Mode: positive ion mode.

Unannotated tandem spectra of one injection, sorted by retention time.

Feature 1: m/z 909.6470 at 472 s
{mass=137.1357; ab=1.7 / mass=383.1766; ab=1.7 / mass=907.5209; ab=1.6 / mass=907.6423; ab=2.1 / mass=909.6486; ab=100.0}

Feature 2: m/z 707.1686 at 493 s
{mass=223.0615; ab=3.1 / mass=225.0417; ab=1.2 / mass=266.9991; ab=1.2 / mass=268.9880; ab=1.1 / mass=281.0485; ab=1.0 / mass=283.0551; ab=1.3 / mass=285.0080; ab=1.2 / mass=286.0063; ab=1.2 / mass=299.0591; ab=2.7 / mass=300.0587; ab=1.5 / mass=301.0611; ab=1.4 / mass=337.2524; ab=1.1 / mass=342.0188; ab=1.9 / mass=343.0153; ab=2.2 / mass=355.0712; ab=4.6 / mass=356.0725; ab=3.0 / mass=357.0664; ab=5.0 / mass=358.0694; ab=1.5 / mass=359.0267; ab=1.0 / mass=361.0288; ab=1.3 / mass=371.1027; ab=0.9 / mass=373.0988; ab=1.1 / mass=429.0905; ab=1.4 / mass=431.0892; ab=1.8 / mass=432.0859; ab=2.0 / mass=447.1180; ab=1.3 / mass=704.5120; ab=0.9 / mass=707.1689; ab=100.0}

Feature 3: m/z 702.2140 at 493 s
{mass=73.0459; ab=4.6 / mass=149.0439; ab=6.3 / mass=207.0307; ab=5.6 / mass=223.0637; ab=29.2 / mass=224.0663; ab=9.0 / mass=225.0533; ab=7.8 / mass=266.9979; ab=9.5 / mass=281.0510; ab=25.3 / mass=282.0534; ab=7.6 / mass=285.0104; ab=16.5 / mass=297.0828; ab=12.9 / mass=299.0652; ab=25.4 / mass=300.0614; ab=6.5 / mass=301.0606; ab=4.3 / mass=341.0190; ab=17.1 / mass=342.0179; ab=9.9 / mass=355.0691; ab=100.0 / mass=356.0724; ab=27.8 / mass=357.0684; ab=17.6 / mass=358.0689; ab=6.7 / mass=359.0293; ab=27.0 / mass=360.0303; ab=7.5 / mass=361.0257; ab=5.9 / mass=371.1004; ab=30.0 / mass=372.1025; ab=7.2 / mass=429.0877; ab=18.2 / mass=430.0887; ab=7.1 / mass=431.0843; ab=6.5}

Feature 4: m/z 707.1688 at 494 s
{mass=73.0471; ab=2.2 / mass=95.0829; ab=1.7 / mass=149.0448; ab=1.6 / mass=184.8906; ab=1.6 / mass=223.0627; ab=3.4 / mass=225.0587; ab=1.3 / mass=267.0010; ab=1.6 / mass=281.0494; ab=1.2 / mass=282.0565; ab=1.2 / mass=283.0514; ab=3.2 / mass=285.0118; ab=1.8 / mass=299.0679; ab=2.1 / mass=300.0654; ab=1.8 / mass=301.0589; ab=2.2 / mass=309.2560; ab=1.1 / mass=341.0177; ab=1.5 / mass=343.0146; ab=2.5 / mass=355.0704; ab=2.6 / mass=356.0669; ab=3.1 / mass=357.0656; ab=5.8 / mass=358.0648; ab=1.3 / mass=359.0338; ab=1.8 / mass=360.0299; ab=1.4 / mass=373.0964; ab=2.1 / mass=427.3199; ab=1.3 / mass=431.0855; ab=1.8 / mass=534.5267; ab=2.3 / mass=707.1685; ab=100.0}

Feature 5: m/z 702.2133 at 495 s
{mass=73.0476; ab=15.7 / mass=149.0495; ab=5.9 / mass=223.0629; ab=41.4 / mass=224.0629; ab=7.1 / mass=225.0409; ab=9.4 / mass=225.1053; ab=6.5 / mass=266.9997; ab=20.2 / mass=281.0516; ab=23.9 / mass=285.0076; ab=28.9 / mass=297.0807; ab=5.7 / mass=299.0611; ab=17.1 / mass=301.0711; ab=5.5 / mass=341.0188; ab=16.2 / mass=342.0188; ab=12.2 / mass=343.0148; ab=8.1 / mass=355.0695; ab=100.0 / mass=356.0721; ab=33.0 / mass=357.0689; ab=18.3 / mass=358.0675; ab=7.5 / mass=359.0267; ab=27.7 / mass=360.0273; ab=7.6 / mass=371.0997; ab=24.8 / mass=372.1122; ab=7.6 / mass=373.1013; ab=9.3 / mass=429.0880; ab=29.6 / mass=430.0876; ab=11.1 / mass=431.0883; ab=5.5 / mass=699.6746; ab=6.4}

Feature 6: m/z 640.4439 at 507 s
{mass=161.1321; ab=2.8 / mass=215.1765; ab=2.9 / mass=283.2625; ab=12.3 / mass=284.2684; ab=3.9 / mass=284.8182; ab=4.5 / mass=311.2948; ab=9.2 / mass=312.2930; ab=3.2 / mass=355.2160; ab=3.1 / mass=355.2674; ab=5.0 / mass=357.1969; ab=3.1 / mass=601.4230; ab=4.9 / mass=602.4106; ab=4.0 / mass=603.4338; ab=4.3 / mass=638.6040; ab=4.1 / mass=640.4448; ab=100.0}

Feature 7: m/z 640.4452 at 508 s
{mass=165.0926; ab=3.9 / mass=283.2628; ab=9.4 / mass=284.2755; ab=2.9 / mass=284.8153; ab=4.3 / mass=311.2984; ab=7.6 / mass=312.3028; ab=3.3 / mass=355.2679; ab=4.0 / mass=603.4385; ab=2.9 / mass=637.5159; ab=4.2 / mass=638.6020; ab=5.0 / mass=640.4473; ab=100.0}

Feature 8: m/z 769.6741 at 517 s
{mass=164.9842; ab=14.9 / mass=165.9833; ab=3.7 / mass=178.9998; ab=30.3 / mass=179.1030; ab=3.7 / mass=180.0011; ab=12.7 / mass=180.9801; ab=9.4 / mass=194.9959; ab=21.5 / mass=197.0111; ab=20.0 / mass=198.9955; ab=3.7 / mass=210.9900; ab=12.5 / mass=213.0052; ab=12.9 / mass=214.9864; ab=9.0 / mass=229.0052; ab=11.0 / mass=249.0774; ab=6.0 / mass=250.0784; ab=3.4 / mass=264.1006; ab=6.4 / mass=281.1042; ab=7.5 / mass=435.2791; ab=4.4 / mass=443.3114; ab=5.1 / mass=449.2983; ab=4.3 / mass=466.2816; ab=4.3 / mass=488.2771; ab=10.5 / mass=603.4301; ab=3.5 / mass=769.6740; ab=100.0}

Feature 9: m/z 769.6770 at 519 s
{mass=148.0020; ab=5.1 / mass=164.9864; ab=11.7 / mass=179.0021; ab=47.5 / mass=179.9996; ab=6.3 / mass=180.9779; ab=6.8 / mass=181.9792; ab=5.0 / mass=194.9962; ab=22.7 / mass=197.0082; ab=14.3 / mass=198.9925; ab=6.1 / mass=210.9888; ab=6.5 / mass=213.0098; ab=12.8 / mass=214.0055; ab=5.7 / mass=214.9860; ab=5.0 / mass=229.0029; ab=12.1 / mass=249.0822; ab=5.8 / mass=263.0976; ab=6.0 / mass=281.1087; ab=3.7 / mass=284.8119; ab=3.7 / mass=359.1870; ab=5.6 / mass=435.2774; ab=7.2 / mass=436.2785; ab=4.0 / mass=437.2800; ab=4.2 / mass=469.3246; ab=11.8 / mass=488.2811; ab=8.1 / mass=601.4813; ab=4.1 / mass=767.5164; ab=4.7 / mass=767.6337; ab=4.1 / mass=769.6723; ab=100.0}

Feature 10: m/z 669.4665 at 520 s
{mass=284.8230; ab=4.3 / mass=299.2647; ab=3.9 / mass=311.2713; ab=3.1 / mass=311.3009; ab=4.7 / mass=312.2983; ab=4.4 / mass=355.2679; ab=4.5 / mass=357.2781; ab=6.5 / mass=469.3292; ab=14.9 / mass=667.1867; ab=2.2 / mass=667.3834; ab=2.2 / mass=669.4648; ab=100.0}

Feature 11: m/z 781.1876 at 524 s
{mass=223.0630; ab=4.5 / mass=224.0651; ab=2.0 / mass=225.0621; ab=2.6 / mass=266.9998; ab=2.3 / mass=268.9952; ab=1.8 / mass=281.0503; ab=4.2 / mass=282.0508; ab=2.5 / mass=283.0485; ab=2.8 / mass=285.0118; ab=2.7 / mass=286.0126; ab=1.6 / mass=299.0635; ab=4.8 / mass=300.0658; ab=2.3 / mass=301.0606; ab=2.4 / mass=341.0149; ab=2.1 / mass=342.0164; ab=1.9 / mass=343.0154; ab=3.4 / mass=355.0702; ab=10.6 / mass=356.0713; ab=8.6 / mass=357.0695; ab=10.9 / mass=358.0692; ab=3.1 / mass=359.0296; ab=2.5 / mass=360.0288; ab=2.5 / mass=361.0251; ab=2.7 / mass=371.0995; ab=3.2 / mass=372.1032; ab=2.2 / mass=373.0994; ab=3.4 / mass=431.0860; ab=2.1 / mass=781.1876; ab=100.0}

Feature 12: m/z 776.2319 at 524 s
{mass=147.0672; ab=5.2 / mass=149.0446; ab=7.3 / mass=223.0636; ab=32.1 / mass=225.0466; ab=4.8 / mass=266.9990; ab=11.6 / mass=281.0501; ab=18.1 / mass=282.0498; ab=7.3 / mass=285.0086; ab=18.7 / mass=297.0825; ab=11.0 / mass=298.0827; ab=5.2 / mass=299.0627; ab=36.3 / mass=300.0645; ab=9.6 / mass=301.0598; ab=6.5 / mass=341.0182; ab=20.8 / mass=342.0174; ab=6.0 / mass=355.0699; ab=100.0 / mass=356.0717; ab=29.8 / mass=357.0684; ab=22.6 / mass=359.0314; ab=26.7 / mass=360.0279; ab=11.9 / mass=361.0287; ab=6.5 / mass=371.1017; ab=31.1 / mass=372.1016; ab=15.0 / mass=415.0351; ab=8.3 / mass=429.0887; ab=18.8 / mass=430.0903; ab=8.0 / mass=431.0876; ab=8.8 / mass=445.1192; ab=8.6}

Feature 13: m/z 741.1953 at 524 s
{mass=73.0478; ab=16.3 / mass=147.0657; ab=35.4 / mass=149.0446; ab=32.6 / mass=167.0570; ab=11.7 / mass=207.0306; ab=17.2 / mass=221.0829; ab=27.5 / mass=225.0431; ab=15.1 / mass=239.0946; ab=21.9 / mass=267.0001; ab=10.4 / mass=281.0516; ab=72.4 / mass=282.0507; ab=14.8 / mass=283.0484; ab=16.7 / mass=285.0090; ab=12.4 / mass=299.0620; ab=100.0 / mass=300.0642; ab=17.9 / mass=301.0616; ab=12.3 / mass=341.0168; ab=41.3 / mass=342.0183; ab=13.1 / mass=343.0142; ab=11.0 / mass=344.9765; ab=13.1 / mass=355.0725; ab=23.5 / mass=356.0700; ab=9.3 / mass=359.0298; ab=37.7 / mass=360.0335; ab=10.0 / mass=361.0260; ab=11.3 / mass=415.0361; ab=26.4 / mass=416.0368; ab=11.4 / mass=429.0903; ab=16.2}

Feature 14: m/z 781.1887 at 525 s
{mass=149.0440; ab=1.8 / mass=223.0632; ab=6.6 / mass=224.0642; ab=1.6 / mass=225.0418; ab=1.8 / mass=227.0404; ab=1.7 / mass=269.0015; ab=2.4 / mass=281.0525; ab=5.2 / mass=283.0500; ab=2.0 / mass=285.0091; ab=3.6 / mass=287.0059; ab=2.5 / mass=298.0875; ab=2.4 / mass=299.0654; ab=5.2 / mass=300.0590; ab=3.6 / mass=341.0165; ab=3.3 / mass=342.0148; ab=2.9 / mass=343.0189; ab=3.2 / mass=355.0681; ab=9.3 / mass=356.0692; ab=9.6 / mass=357.0664; ab=10.7 / mass=359.0279; ab=5.1 / mass=360.0246; ab=3.3 / mass=361.0230; ab=3.0 / mass=371.1019; ab=3.6 / mass=373.1020; ab=3.6 / mass=430.0897; ab=1.7 / mass=445.1248; ab=1.6 / mass=779.5450; ab=1.9 / mass=781.1868; ab=100.0}

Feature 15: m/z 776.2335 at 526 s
{mass=149.0444; ab=13.6 / mass=223.0648; ab=32.4 / mass=225.0414; ab=14.4 / mass=239.0946; ab=5.3 / mass=267.0024; ab=9.0 / mass=267.9970; ab=5.5 / mass=281.0530; ab=33.9 / mass=285.0080; ab=16.3 / mass=297.0816; ab=6.5 / mass=299.0618; ab=35.4 / mass=300.0648; ab=10.4 / mass=301.0524; ab=5.4 / mass=341.0185; ab=25.7 / mass=342.0162; ab=6.4 / mass=355.0710; ab=100.0 / mass=356.0700; ab=25.7 / mass=357.0667; ab=29.3 / mass=359.0285; ab=24.8 / mass=360.0297; ab=11.7 / mass=371.1017; ab=43.2 / mass=372.0987; ab=8.1 / mass=373.0855; ab=7.0 / mass=415.0376; ab=5.5 / mass=429.0911; ab=20.2 / mass=430.0880; ab=11.1 / mass=445.1217; ab=10.4 / mass=488.2803; ab=7.6 / mass=772.6863; ab=8.5}

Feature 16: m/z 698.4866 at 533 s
{mass=201.1644; ab=4.1 / mass=215.1823; ab=3.2 / mass=227.1327; ab=2.3 / mass=252.1645; ab=3.1 / mass=266.1720; ab=2.3 / mass=321.2552; ab=6.6 / mass=339.2675; ab=9.3 / mass=340.2768; ab=3.5 / mass=355.0705; ab=2.7 / mass=414.2982; ab=13.1 / mass=415.3076; ab=7.0 / mass=698.4855; ab=100.0}

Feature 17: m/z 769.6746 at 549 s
{mass=164.9865; ab=14.7 / mass=165.9854; ab=6.2 / mass=179.0007; ab=22.4 / mass=180.0007; ab=3.2 / mass=180.9793; ab=8.8 / mass=194.9952; ab=27.7 / mass=197.0124; ab=9.6 / mass=199.0041; ab=3.2 / mass=210.9904; ab=5.6 / mass=211.9889; ab=4.7 / mass=213.0060; ab=7.2 / mass=214.9867; ab=10.6 / mass=229.0017; ab=14.7 / mass=230.9921; ab=3.2 / mass=249.0774; ab=5.5 / mass=250.0804; ab=3.4 / mass=263.0977; ab=4.4 / mass=267.0893; ab=9.8 / mass=281.1061; ab=4.0 / mass=283.0817; ab=4.3 / mass=417.2648; ab=4.9 / mass=435.2730; ab=3.5 / mass=436.2924; ab=3.5 / mass=437.1812; ab=2.6 / mass=449.2856; ab=3.5 / mass=488.2833; ab=5.3 / mass=769.6729; ab=100.0}

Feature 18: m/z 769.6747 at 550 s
{mass=148.0044; ab=7.8 / mass=164.9851; ab=18.1 / mass=179.0010; ab=48.9 / mass=180.0004; ab=8.8 / mass=180.9788; ab=15.7 / mass=194.9964; ab=34.3 / mass=195.9959; ab=5.5 / mass=196.9791; ab=6.2 / mass=197.0112; ab=10.7 / mass=198.0115; ab=4.8 / mass=198.9856; ab=4.8 / mass=199.0064; ab=5.3 / mass=199.9893; ab=4.7 / mass=210.9893; ab=7.2 / mass=213.0064; ab=13.2 / mass=215.9931; ab=3.9 / mass=228.9998; ab=9.9 / mass=249.0777; ab=4.9 / mass=267.0892; ab=7.5 / mass=281.1094; ab=7.4 / mass=283.0913; ab=7.8 / mass=435.2887; ab=7.0 / mass=449.2946; ab=6.3 / mass=471.3382; ab=7.5 / mass=488.2844; ab=6.3 / mass=489.2906; ab=3.8 / mass=603.4568; ab=4.2 / mass=769.6744; ab=100.0}

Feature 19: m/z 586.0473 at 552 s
{mass=265.2580; ab=8.5 / mass=287.9512; ab=7.2 / mass=393.9697; ab=10.0 / mass=475.9935; ab=17.2 / mass=494.0141; ab=5.8 / mass=496.0061; ab=8.3 / mass=558.0161; ab=100.0 / mass=559.0142; ab=16.2 / mass=583.5419; ab=5.0 / mass=586.0484; ab=44.8}

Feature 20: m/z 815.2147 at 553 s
{mass=73.0469; ab=9.7 / mass=147.0658; ab=21.9 / mass=149.0455; ab=33.5 / mass=167.0552; ab=8.7 / mass=207.0333; ab=8.2 / mass=221.0841; ab=30.1 / mass=225.0445; ab=12.1 / mass=239.0968; ab=21.0 / mass=240.0974; ab=7.9 / mass=267.0004; ab=11.6 / mass=281.0515; ab=37.0 / mass=282.0505; ab=8.6 / mass=285.0107; ab=20.9 / mass=299.0622; ab=52.0 / mass=300.0633; ab=12.0 / mass=301.0578; ab=6.1 / mass=341.0156; ab=20.6 / mass=344.9745; ab=7.2 / mass=355.0695; ab=100.0 / mass=356.0708; ab=34.7 / mass=357.0688; ab=18.0 / mass=359.0294; ab=13.4 / mass=360.0273; ab=8.8 / mass=361.0253; ab=7.0 / mass=415.0379; ab=14.8 / mass=416.0365; ab=6.8 / mass=417.0373; ab=8.6 / mass=429.0899; ab=7.0}

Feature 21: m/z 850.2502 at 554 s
{mass=149.0450; ab=7.5 / mass=223.0639; ab=18.3 / mass=224.0650; ab=4.9 / mass=225.0421; ab=4.1 / mass=239.0914; ab=4.5 / mass=266.9999; ab=6.9 / mass=281.0519; ab=23.8 / mass=282.0518; ab=5.3 / mass=283.0465; ab=4.8 / mass=285.0087; ab=13.3 / mass=297.0812; ab=8.9 / mass=299.0637; ab=22.4 / mass=300.0633; ab=5.5 / mass=341.0174; ab=19.1 / mass=342.0149; ab=6.3 / mass=355.0712; ab=100.0 / mass=356.0699; ab=32.9 / mass=357.0684; ab=20.7 / mass=359.0292; ab=22.5 / mass=360.0293; ab=6.7 / mass=361.0235; ab=4.3 / mass=371.1017; ab=40.9 / mass=372.1032; ab=15.4 / mass=373.0955; ab=9.2 / mass=429.0912; ab=18.8 / mass=430.0920; ab=14.8 / mass=431.0892; ab=5.3 / mass=445.1213; ab=11.0}

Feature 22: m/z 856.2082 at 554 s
{mass=224.0672; ab=3.6 / mass=225.0635; ab=5.1 / mass=266.9997; ab=4.7 / mass=268.9990; ab=4.0 / mass=281.0466; ab=4.9 / mass=282.0525; ab=4.2 / mass=283.0439; ab=5.8 / mass=285.0137; ab=5.5 / mass=286.0086; ab=4.8 / mass=287.0042; ab=4.0 / mass=299.0632; ab=4.2 / mass=301.0630; ab=6.1 / mass=342.0143; ab=3.7 / mass=343.0177; ab=4.3 / mass=355.0744; ab=21.8 / mass=356.0718; ab=20.3 / mass=357.0661; ab=29.3 / mass=358.0659; ab=18.8 / mass=359.0573; ab=5.0 / mass=360.0341; ab=3.9 / mass=361.0234; ab=7.7 / mass=362.0229; ab=3.6 / mass=371.1018; ab=12.3 / mass=372.1021; ab=8.7 / mass=373.1060; ab=8.7 / mass=374.0950; ab=5.4 / mass=430.0971; ab=4.1 / mass=856.2069; ab=100.0}

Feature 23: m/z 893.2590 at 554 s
{mass=149.0468; ab=6.0 / mass=150.0456; ab=8.3 / mass=167.0539; ab=5.6 / mass=221.0848; ab=4.8 / mass=223.0652; ab=18.7 / mass=224.0687; ab=4.2 / mass=225.0451; ab=8.9 / mass=239.0937; ab=5.3 / mass=267.0049; ab=5.5 / mass=281.0508; ab=21.7 / mass=285.0123; ab=9.1 / mass=299.0626; ab=15.6 / mass=341.0195; ab=9.5 / mass=355.0701; ab=100.0 / mass=356.0704; ab=33.1 / mass=357.0703; ab=22.7 / mass=358.0698; ab=4.6 / mass=359.0254; ab=14.2 / mass=360.0309; ab=7.6 / mass=371.1024; ab=24.0 / mass=372.1002; ab=6.6 / mass=373.1088; ab=7.2 / mass=415.0406; ab=9.5 / mass=416.0323; ab=5.7 / mass=429.0884; ab=19.5 / mass=430.0917; ab=7.9 / mass=445.1275; ab=8.8 / mass=503.1144; ab=4.0}

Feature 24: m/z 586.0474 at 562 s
{mass=391.9819; ab=8.0 / mass=393.9701; ab=18.7 / mass=413.9780; ab=6.2 / mass=441.0317; ab=5.5 / mass=455.9896; ab=11.9 / mass=475.9903; ab=33.0 / mass=493.9911; ab=7.5 / mass=558.0165; ab=100.0 / mass=559.0226; ab=27.6 / mass=586.0474; ab=47.3}

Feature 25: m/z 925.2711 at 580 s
{mass=221.0845; ab=7.4 / mass=223.0645; ab=19.5 / mass=224.0637; ab=10.5 / mass=225.0443; ab=5.1 / mass=281.0526; ab=23.1 / mass=282.0516; ab=7.6 / mass=285.0118; ab=16.5 / mass=297.0836; ab=8.8 / mass=299.0590; ab=24.8 / mass=300.0645; ab=10.1 / mass=341.0200; ab=22.0 / mass=343.0130; ab=5.1 / mass=355.0709; ab=100.0 / mass=356.0721; ab=33.0 / mass=357.0685; ab=23.9 / mass=359.0289; ab=32.8 / mass=361.0305; ab=6.1 / mass=371.1033; ab=43.4 / mass=372.0999; ab=13.2 / mass=373.0972; ab=13.4 / mass=429.0890; ab=29.6 / mass=430.0900; ab=13.2 / mass=431.0871; ab=10.7 / mass=445.1199; ab=15.9 / mass=446.1215; ab=6.0 / mass=447.1125; ab=5.7 / mass=922.0057; ab=53.1 / mass=923.0162; ab=14.4}

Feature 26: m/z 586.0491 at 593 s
{mass=236.1012; ab=5.1 / mass=294.1787; ab=5.2 / mass=393.9714; ab=8.5 / mass=456.0005; ab=6.0 / mass=475.9941; ab=11.1 / mass=494.0083; ab=5.5 / mass=558.0164; ab=100.0 / mass=559.0248; ab=11.8 / mass=586.0486; ab=36.4}

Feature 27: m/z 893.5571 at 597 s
{mass=510.2665; ab=4.2 / mass=538.2169; ab=3.7 / mass=539.2419; ab=100.0 / mass=540.2444; ab=28.1 / mass=541.2488; ab=8.1 / mass=615.2603; ab=25.2 / mass=616.2565; ab=7.3 / mass=617.2687; ab=6.5 / mass=889.5854; ab=3.9 / mass=893.5502; ab=38.7}
